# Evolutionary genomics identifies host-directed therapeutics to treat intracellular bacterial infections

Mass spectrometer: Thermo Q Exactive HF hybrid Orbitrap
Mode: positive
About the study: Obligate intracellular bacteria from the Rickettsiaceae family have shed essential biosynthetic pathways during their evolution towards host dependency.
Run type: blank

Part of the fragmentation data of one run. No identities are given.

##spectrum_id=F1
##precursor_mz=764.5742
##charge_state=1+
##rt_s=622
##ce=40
m/z (Th);INTENSITY
60.0817;0.081
102.1284;1.000
END

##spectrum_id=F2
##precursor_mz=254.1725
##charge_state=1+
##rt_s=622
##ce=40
m/z (Th);INTENSITY
59.0456;0.080
98.9848;0.169
117.0465;0.078
194.1156;1.000
254.1732;0.256
END

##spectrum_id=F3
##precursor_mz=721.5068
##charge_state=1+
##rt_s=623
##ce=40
m/z (Th);INTENSITY
59.0613;1.000
END

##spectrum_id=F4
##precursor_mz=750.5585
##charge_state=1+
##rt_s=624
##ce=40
m/z (Th);INTENSITY
88.1128;1.000
END

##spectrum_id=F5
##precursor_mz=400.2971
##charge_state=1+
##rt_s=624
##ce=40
m/z (Th);INTENSITY
70.7775;0.086
88.1130;1.000
125.2602;0.076
301.7803;0.082
END

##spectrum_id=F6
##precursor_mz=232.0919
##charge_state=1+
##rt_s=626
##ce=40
m/z (Th);INTENSITY
78.9183;0.052
136.6503;0.056
150.0903;0.063
232.0927;1.000
END

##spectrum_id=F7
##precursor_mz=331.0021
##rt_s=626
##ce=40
m/z (Th);INTENSITY
98.9848;1.000
113.0603;0.199
174.9932;0.074
176.9887;0.131
END

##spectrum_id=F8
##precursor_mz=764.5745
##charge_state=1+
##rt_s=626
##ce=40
m/z (Th);INTENSITY
60.0817;0.084
102.1284;1.000
END

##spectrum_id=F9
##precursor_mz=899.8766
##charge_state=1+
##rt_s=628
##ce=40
m/z (Th);INTENSITY
71.0865;0.056
88.1129;1.000
END

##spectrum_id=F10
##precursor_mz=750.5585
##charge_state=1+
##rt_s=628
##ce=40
m/z (Th);INTENSITY
88.1128;1.000
END

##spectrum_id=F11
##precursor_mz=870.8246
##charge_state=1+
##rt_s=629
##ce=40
m/z (Th);INTENSITY
124.8940;0.357
153.1321;0.424
301.7704;1.000
301.8129;0.980
369.3095;0.334
436.4321;0.343
451.3783;0.350
END

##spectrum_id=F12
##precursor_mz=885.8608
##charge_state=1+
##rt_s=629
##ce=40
m/z (Th);INTENSITY
74.0973;1.000
301.7832;0.051
END

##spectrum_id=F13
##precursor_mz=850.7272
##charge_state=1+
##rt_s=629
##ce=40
m/z (Th);INTENSITY
103.5996;0.171
301.7909;1.000
301.9353;0.175
441.1556;0.202
END

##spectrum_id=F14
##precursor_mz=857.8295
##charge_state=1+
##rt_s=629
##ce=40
m/z (Th);INTENSITY
89.6244;0.182
147.2743;0.222
164.6957;0.181
195.1852;0.198
301.7976;1.000
END

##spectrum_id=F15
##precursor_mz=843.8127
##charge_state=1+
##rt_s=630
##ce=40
m/z (Th);INTENSITY
60.0877;0.238
63.3127;0.212
89.5408;0.188
194.6060;0.217
226.3790;0.229
301.8022;1.000
336.6411;0.229
END

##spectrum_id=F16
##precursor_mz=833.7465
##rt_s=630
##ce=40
m/z (Th);INTENSITY
67.0552;0.262
69.0711;0.241
71.0865;0.256
81.0709;0.208
85.1022;0.129
86.0228;0.092
95.0865;0.338
164.8111;0.103
230.9323;0.105
273.7141;0.095
298.2563;0.107
301.7737;0.127
572.5502;0.189
573.5571;0.295
574.5610;0.136
591.5201;0.182
712.0039;0.104
833.7545;1.000
END

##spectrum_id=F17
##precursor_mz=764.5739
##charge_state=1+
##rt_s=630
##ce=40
m/z (Th);INTENSITY
60.0817;0.083
102.1283;1.000
END

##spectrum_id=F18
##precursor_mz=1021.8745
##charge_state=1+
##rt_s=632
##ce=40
m/z (Th);INTENSITY
92.0602;0.042
106.0322;0.035
210.1104;1.000
301.8079;0.171
331.3654;0.040
470.1510;0.041
834.7552;0.433
END

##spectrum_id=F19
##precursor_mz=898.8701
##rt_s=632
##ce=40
m/z (Th);INTENSITY
71.0865;0.045
88.1129;1.000
END

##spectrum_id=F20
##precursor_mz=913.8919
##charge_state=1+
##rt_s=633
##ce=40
m/z (Th);INTENSITY
85.1019;0.176
102.1283;1.000
END

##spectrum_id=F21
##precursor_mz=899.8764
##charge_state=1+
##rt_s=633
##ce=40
m/z (Th);INTENSITY
71.0864;0.047
88.1128;1.000
END

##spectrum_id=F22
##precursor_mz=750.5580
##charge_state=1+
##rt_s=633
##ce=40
m/z (Th);INTENSITY
88.1128;1.000
END

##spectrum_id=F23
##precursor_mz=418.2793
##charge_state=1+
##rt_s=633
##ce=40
m/z (Th);INTENSITY
68.9887;0.075
88.1129;1.000
182.9823;0.070
301.7772;0.084
END

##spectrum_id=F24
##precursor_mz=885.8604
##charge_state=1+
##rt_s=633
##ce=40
m/z (Th);INTENSITY
74.0973;1.000
END

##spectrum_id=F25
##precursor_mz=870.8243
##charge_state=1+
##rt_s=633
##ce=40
m/z (Th);INTENSITY
213.9093;0.500
301.7950;1.000
343.0762;0.353
405.9518;0.432
454.4582;0.421
596.5645;0.376
655.2565;0.380
680.1001;0.463
END

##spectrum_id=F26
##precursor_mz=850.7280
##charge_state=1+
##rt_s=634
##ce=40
m/z (Th);INTENSITY
67.0553;0.354
69.0709;0.700
79.0552;0.360
81.0707;0.679
94.0758;0.320
102.1285;0.487
301.7958;1.000
391.2022;0.340
550.4896;0.589
551.4979;0.888
577.5106;0.406
578.5177;0.441
741.3204;0.422
END

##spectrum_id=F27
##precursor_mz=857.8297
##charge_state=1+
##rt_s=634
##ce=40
m/z (Th);INTENSITY
245.1087;0.250
301.8066;1.000
314.6584;0.275
431.7352;0.268
521.5246;0.252
END

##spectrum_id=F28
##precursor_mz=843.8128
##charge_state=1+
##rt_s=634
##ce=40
m/z (Th);INTENSITY
69.2126;0.754
107.4576;0.860
213.7243;0.896
301.8053;1.000
END

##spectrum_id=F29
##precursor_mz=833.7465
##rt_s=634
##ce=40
m/z (Th);INTENSITY
67.0551;0.139
71.0867;0.157
81.0707;0.141
138.8185;0.130
301.7765;0.312
573.5489;0.174
833.7547;1.000
END

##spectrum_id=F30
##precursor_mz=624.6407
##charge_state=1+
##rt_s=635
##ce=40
m/z (Th);INTENSITY
59.0615;0.050
88.1128;1.000
120.1187;0.030
201.8048;0.031
301.7642;0.033
301.7991;0.126
355.6619;0.031
456.1902;0.031
END
